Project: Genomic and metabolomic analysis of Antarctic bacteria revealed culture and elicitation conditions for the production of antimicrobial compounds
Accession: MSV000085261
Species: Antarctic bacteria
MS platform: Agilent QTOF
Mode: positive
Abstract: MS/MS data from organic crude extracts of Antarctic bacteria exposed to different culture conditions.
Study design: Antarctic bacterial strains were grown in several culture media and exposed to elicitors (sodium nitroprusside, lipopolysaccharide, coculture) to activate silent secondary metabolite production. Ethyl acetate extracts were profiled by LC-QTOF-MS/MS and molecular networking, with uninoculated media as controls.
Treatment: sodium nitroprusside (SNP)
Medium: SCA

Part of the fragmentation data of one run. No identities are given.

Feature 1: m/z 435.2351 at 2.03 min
peak_list = [(93.0561,781),(95.0491,999),(106.0520,437),(120.0724,639),(121.0617,408),(131.0387,262),(134.0923,276),(147.1004,584),(165.0574,201),(173.0444,388),(183.0832,190),(292.1266,144),(304.1062,252),(317.1606,275),(377.1562,230),(380.1580,251),(400.9719,399),(420.1959,621)]

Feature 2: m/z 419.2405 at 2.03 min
peak_list = [(80.0350,518),(85.0139,166),(88.0275,507),(96.0177,651),(97.0503,439),(149.1140,170),(185.0991,999),(190.0989,144),(201.1158,291),(257.1795,249),(294.1626,456),(315.1551,143),(359.1247,329),(378.1846,368),(379.2006,99),(398.2146,208),(403.2103,309),(403.2450,101)]

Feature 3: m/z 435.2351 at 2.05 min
peak_list = [(95.0768,557),(105.0666,483),(129.0338,187),(171.0723,362),(196.1030,205),(210.0939,696),(212.0965,400),(239.0844,999),(240.0794,229),(265.1093,182),(349.2008,153),(353.9856,226),(360.1930,69),(389.2782,254)]

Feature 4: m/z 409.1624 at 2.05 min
peak_list = [(83.0430,287),(135.0899,327),(194.0171,905),(203.0936,471),(207.0340,479),(207.0965,397),(219.0961,497),(225.1307,447),(243.1055,472),(249.1590,294),(266.1410,304),(269.9647,460),(289.0927,999),(327.1820,309),(351.2205,272),(379.2156,642),(380.2224,423),(395.2393,275)]

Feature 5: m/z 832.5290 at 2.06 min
peak_list = [(148.0539,31),(198.0091,49),(505.3327,50),(562.1353,15),(648.4625,10),(723.8942,19),(832.5282,999)]

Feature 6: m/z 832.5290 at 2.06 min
peak_list = [(117.0819,69),(140.0595,35),(154.0743,43),(166.0648,14),(233.0871,29),(357.1477,29),(375.8180,75),(385.2638,14),(480.3443,18),(545.2606,20),(568.3271,32),(611.2463,13),(664.4128,21),(687.3569,17),(772.3782,19),(804.4266,19),(814.4808,40),(832.5273,999)]

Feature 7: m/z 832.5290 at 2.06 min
peak_list = [(109.0431,118),(205.0831,154),(208.0890,60),(214.1507,122),(216.1527,97),(233.0754,121),(234.0851,96),(297.1125,99),(301.1949,64),(318.1089,75),(375.1520,89),(403.1862,91),(405.1712,142),(460.2134,58),(507.1991,67),(556.2362,105),(565.7360,82),(832.5292,999)]

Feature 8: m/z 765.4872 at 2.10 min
peak_list = [(75.0782,5),(323.1447,15),(351.1591,15),(353.1603,18),(435.9522,6),(437.1957,19),(438.1863,10),(448.1457,15),(478.2591,5),(525.5289,8),(534.3165,12),(577.3575,6),(765.4901,999)]

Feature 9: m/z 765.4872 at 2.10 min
peak_list = [(123.0620,13),(166.0691,14),(179.0776,27),(180.0841,16),(223.1030,40),(237.0797,28),(251.0964,12),(351.1669,30),(393.1844,19),(400.2433,16),(403.1880,13),(421.2018,86),(436.2270,20),(464.2459,15),(477.2677,14),(718.3746,13),(747.5043,21),(765.4883,999)]

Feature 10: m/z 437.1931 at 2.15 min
peak_list = [(87.0413,55),(95.0827,18),(147.0900,12),(191.1008,12),(243.0091,53),(263.8677,18),(278.1742,38),(304.1273,7),(314.1501,40),(348.1700,29),(353.1835,20),(373.1844,25),(396.2330,16),(406.1861,33),(408.2020,26),(437.1978,999)]

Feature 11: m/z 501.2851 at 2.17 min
peak_list = [(56.0496,20),(150.0622,11),(160.0326,21),(177.0049,7),(256.1248,18),(298.1061,13),(341.1623,21),(394.2991,7),(407.3389,49),(413.2384,7),(415.3141,7),(446.0716,10),(467.2863,6),(472.2626,10),(499.2998,5),(501.2838,999)]

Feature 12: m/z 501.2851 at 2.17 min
peak_list = [(106.0626,50),(144.0727,47),(218.0527,20),(239.1406,61),(281.1590,34),(293.1163,22),(350.2663,33),(357.2046,35),(381.2672,51),(384.2381,25),(439.2351,31),(444.2282,49),(457.2830,33),(458.2941,34),(461.2218,28),(471.2677,83),(472.2711,39),(501.2864,999)]
